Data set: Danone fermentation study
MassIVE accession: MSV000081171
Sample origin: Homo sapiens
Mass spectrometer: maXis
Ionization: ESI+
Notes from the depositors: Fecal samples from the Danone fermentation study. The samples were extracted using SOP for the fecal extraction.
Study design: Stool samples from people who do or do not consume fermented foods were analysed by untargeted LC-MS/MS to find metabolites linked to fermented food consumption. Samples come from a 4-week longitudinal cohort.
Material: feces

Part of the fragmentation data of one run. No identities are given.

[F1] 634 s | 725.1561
Mass Int.
87.0439 15
685.4337 100
686.4407 48
706.1516 38
706.4861 26
706.8170 13
721.5067 13
722.4942 8
723.4929 8
725.1544 39

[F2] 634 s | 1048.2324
Mass Int.
87.0423 3
117.0910 6
1024.2100 4
1044.2310 5
1044.7222 8
1045.2327 18
1045.7432 16
1046.2511 15
1046.7032 36
1048.2277 100

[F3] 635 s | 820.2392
Mass Int.
81.0289 31
87.0435 40
261.1682 19
475.2820 19
806.8913 20
816.0789 18
816.5472 29
818.2723 33
818.5780 43
820.2396 100

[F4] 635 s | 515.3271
Mass Int.
101.0942 73
148.9269 71
187.0369 80
325.1476 68
349.0144 100
351.8078 68
376.6547 63
427.2343 76
439.4869 71
473.9638 66

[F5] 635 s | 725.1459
Mass Int.
87.0421 20
685.4335 100
686.4407 50
687.4364 11
706.1498 28
706.4794 16
706.8210 10
721.5042 14
722.5083 12
725.1483 73

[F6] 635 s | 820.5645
Mass Int.
87.0453 100
101.0760 20
685.4366 21
707.1565 21
769.8143 22
802.8885 29
816.0875 29
816.5501 25
818.5718 69
820.5583 73

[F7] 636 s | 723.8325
Mass Int.
81.0317 11
551.3312 11
685.3705 10
685.4289 100
686.4413 48
706.1439 18
706.4860 37
720.4996 10
720.8174 11
721.5040 14

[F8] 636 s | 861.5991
Mass Int.
117.0904 8
226.9625 9
525.8489 8
583.3889 7
835.5721 6
858.0767 6
859.2841 8
859.6060 24
859.9431 10
861.5994 100

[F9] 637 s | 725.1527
Mass Int.
87.0427 17
685.4360 59
686.4385 36
706.1492 22
706.4915 22
721.5172 13
722.5071 11
723.1651 26
723.4970 35
725.1458 100

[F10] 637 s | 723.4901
Mass Int.
81.0319 14
87.0446 33
226.9514 13
685.4384 100
686.4380 36
706.4825 27
719.9969 13
720.2009 16
721.5027 33
721.8529 14

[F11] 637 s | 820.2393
Mass Int.
87.0434 45
203.1261 29
337.1023 34
797.2343 25
816.0788 22
816.5616 61
817.0748 25
818.0776 25
818.5742 42
820.2374 100

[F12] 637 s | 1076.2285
Mass Int.
87.0414 8
337.0845 6
485.8891 6
1046.7062 14
1053.2655 7
1053.6902 8
1069.6801 6
1073.2507 12
1073.7498 13
1076.2286 100

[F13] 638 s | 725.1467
Mass Int.
87.0429 15
186.1236 6
258.1620 7
685.4386 55
686.4375 25
706.4845 12
706.8115 11
723.1625 18
723.4966 23
725.1502 100

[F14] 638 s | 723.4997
Mass Int.
87.0435 39
200.1261 15
229.1423 14
685.4354 100
686.4376 32
706.8177 10
719.9885 14
720.4833 12
721.5033 31
723.4984 29

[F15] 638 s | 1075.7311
Mass Int.
87.0431 12
341.9949 6
668.9920 6
850.3676 7
1016.2880 7
1053.2274 6
1054.2231 6
1073.2390 7
1073.7593 26
1075.7263 100

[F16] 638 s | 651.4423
Mass Int.
177.1199 2
337.0426 3
337.1035 100
338.1091 14
339.1143 3
647.9323 3
648.4360 7
648.7714 2
649.4434 5
651.4357 8

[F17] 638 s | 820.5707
Mass Int.
87.0442 52
117.0924 36
337.1024 36
707.4653 27
816.5706 31
817.2468 28
818.0676 33
818.5748 39
818.9026 30
820.5636 100

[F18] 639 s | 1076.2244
Mass Int.
87.0426 16
255.1597 4
1053.2408 7
1073.0208 5
1073.0848 5
1073.2524 16
1073.6373 7
1073.7421 43
1074.2510 12
1076.2261 100

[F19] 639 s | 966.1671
Mass Int.
103.0963 11
157.1200 11
706.1564 15
725.1318 11
918.2888 12
942.6699 20
963.1948 20
963.6837 14
964.1569 24
966.1536 100

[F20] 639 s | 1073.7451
Mass Int.
81.0302 36
87.0453 52
203.1316 46
444.8897 32
686.9156 39
911.5718 32
1047.7227 36
1053.2170 48
1071.2819 34
1073.7487 100

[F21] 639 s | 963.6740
Mass Int.
226.9519 15
936.6181 15
959.6418 100
960.0129 15
960.1370 70
960.6467 27
960.8476 13
961.1497 45
961.6712 23
962.1621 23

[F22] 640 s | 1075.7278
Mass Int.
81.0314 10
200.1275 8
203.1271 7
226.9479 6
337.1026 9
1053.7328 10
1073.2356 20
1073.5928 6
1073.7438 19
1075.7354 100

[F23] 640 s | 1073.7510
Mass Int.
87.0412 45
175.1364 26
226.9533 43
649.4052 25
1019.1780 24
1033.9965 23
1047.7327 27
1052.7170 54
1071.7747 31
1073.7500 100

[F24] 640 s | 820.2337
Mass Int.
87.0439 98
158.9654 42
706.1374 38
725.4922 40
791.2207 40
816.0659 68
816.5511 55
817.0815 72
818.5844 79
820.2270 100

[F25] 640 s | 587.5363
Mass Int.
101.0720 44
155.0690 51
203.1254 51
226.9585 100
226.9908 51
272.0450 44
303.0034 39
352.1683 44
385.0373 59
458.2856 39

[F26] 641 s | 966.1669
Mass Int.
87.0437 13
921.6104 18
942.6438 13
943.1658 12
943.6470 14
962.1799 17
962.6476 15
963.6790 12
964.1651 22
966.1530 100

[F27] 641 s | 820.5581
Mass Int.
87.0427 32
117.0902 34
765.4993 21
785.5213 30
816.5683 54
817.0808 30
817.5580 23
818.5699 33
818.9183 35
820.5641 100

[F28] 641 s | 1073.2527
Mass Int.
87.0436 29
707.4592 11
821.5407 14
823.5378 13
1052.7289 13
1053.2296 26
1053.7152 11
1071.2722 15
1071.4252 11
1073.2533 100

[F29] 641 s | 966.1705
Mass Int.
283.0785 19
337.1018 18
728.5319 16
930.6138 20
961.6620 22
962.1586 18
962.9804 26
963.1942 25
963.6819 62
966.1639 100

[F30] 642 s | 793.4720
Mass Int.
130.1564 35
337.1017 66
726.8342 35
740.5040 41
747.4799 78
789.5107 38
789.8813 59
790.9258 38
790.9774 44
791.5244 100
